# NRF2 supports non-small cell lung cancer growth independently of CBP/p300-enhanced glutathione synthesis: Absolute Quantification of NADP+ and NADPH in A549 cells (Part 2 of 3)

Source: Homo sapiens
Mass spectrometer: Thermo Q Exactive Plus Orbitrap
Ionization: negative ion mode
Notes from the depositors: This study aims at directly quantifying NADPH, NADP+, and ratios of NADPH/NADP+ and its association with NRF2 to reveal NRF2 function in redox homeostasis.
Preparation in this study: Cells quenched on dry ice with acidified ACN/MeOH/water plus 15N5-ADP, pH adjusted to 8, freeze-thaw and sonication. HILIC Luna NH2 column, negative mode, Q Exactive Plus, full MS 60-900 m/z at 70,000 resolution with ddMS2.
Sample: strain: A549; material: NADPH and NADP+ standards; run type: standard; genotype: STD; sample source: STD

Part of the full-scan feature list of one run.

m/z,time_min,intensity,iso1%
155.947,10.87,1.4e6,-
73.030,10.89,3.8e5,-
94.981,10.90,1.1e6,-
61.988,10.90,9.7e5,-
156.944,10.91,9.2e5,-
132.982,10.91,4.7e5,-
73.030,10.93,4.1e5,-
155.947,10.94,1.5e6,-
172.966,10.94,6.0e4,-
173.962,10.95,2.9e4,-
217.027,10.96,2.9e4,-
142.020,10.97,1.6e6,-
94.981,10.97,1.1e6,-
132.982,10.97,4.5e5,-
216.973,10.97,2.7e4,-
217.035,10.97,2.9e4,-
61.988,10.99,1.0e6,-
156.944,10.99,9.7e5,-
143.021,10.99,3.0e5,-
175.043,11.00,9.9e5,-
154.942,11.00,1.2e5,-
155.002,11.00,3.7e5,-
141.012,11.00,3.1e5,-
94.981,11.02,1.1e6,-
61.988,11.02,9.9e5,-
172.950,11.02,7.7e4,-
172.952,11.02,7.3e4,-
414.985,11.03,5.3e4,-
155.947,11.04,1.6e6,-
365.556,11.05,6.7e4,-
94.981,11.06,1.2e6,-
156.944,11.06,1.1e6,-
132.982,11.06,4.5e5,-
141.029,11.06,4.1e4,-
217.026,11.06,3.1e4,-
60.020,11.07,4.1e4,-
172.966,11.09,6.3e4,-
172.950,11.11,8.3e4,-
94.981,11.11,1.2e6,-
73.030,11.11,4.5e5,-
143.021,11.11,3.5e5,-
76.970,11.11,3.4e5,-
141.012,11.11,3.0e5,-
216.971,11.11,2.8e4,-
61.988,11.12,1.2e6,-
216.981,11.12,4.4e4,-
141.012,11.14,3.3e5,-
61.988,11.15,1.5e6,-
94.981,11.15,1.3e6,-
365.054,11.15,1.3e5,-
99.007,11.15,2.9e5,-
76.970,11.16,3.8e5,-
173.961,11.16,3.3e4,-
73.030,11.17,5.1e5,-
141.028,11.17,4.8e4,-
94.981,11.18,1.3e6,-
74.033,11.19,3.1e4,-
156.057,11.19,7.0e5,-
156.944,11.20,1.2e6,-
175.043,11.21,1.5e6,-
141.012,11.21,3.6e5,-
73.030,11.22,4.7e5,-
172.080,11.22,6.0e4,-
156.944,11.23,1.0e6,-
156.057,11.23,1.0e6,-
94.981,11.26,1.2e6,-
143.021,11.26,3.8e5,-
61.988,11.27,1.6e6,-
141.012,11.27,4.0e5,-
94.981,11.29,1.3e6,-
156.944,11.29,1.1e6,-
76.970,11.29,3.7e5,-
216.983,11.29,3.5e4,-
173.962,11.29,3.2e4,-
156.057,11.30,1.5e6,-
73.030,11.30,5.0e5,-
172.080,11.30,1.2e5,-
172.966,11.30,6.8e4,-
76.970,11.31,3.7e5,-
132.982,11.31,3.6e5,-
143.021,11.32,4.2e5,-
154.958,11.32,3.3e4,-
156.944,11.33,1.0e6,-
73.030,11.34,5.4e5,-
172.081,11.34,1.2e5,-
94.981,11.35,1.4e6,-
76.970,11.35,4.0e5,-
99.007,11.35,3.6e5,-
141.039,11.35,2.8e4,-
132.982,11.35,3.4e5,-
217.027,11.35,2.9e4,-
141.035,11.35,2.9e4,-
156.944,11.37,1.0e6,-
172.952,11.37,7.4e4,-
132.982,11.38,3.5e5,-
73.030,11.40,5.0e5,-
141.012,11.40,4.1e5,-
172.081,11.40,1.4e5,-
202.030,11.40,2.7e4,-
599.299,11.40,2.5e5,38
539.278,11.40,1.6e5,36
76.970,11.41,4.2e5,-
94.981,11.43,1.3e6,-
141.030,11.43,5.0e4,-
173.962,11.43,3.2e4,-
94.981,11.46,1.2e6,-
76.970,11.46,3.9e5,-
65.015,11.46,1.6e5,-
172.081,11.48,1.6e5,-
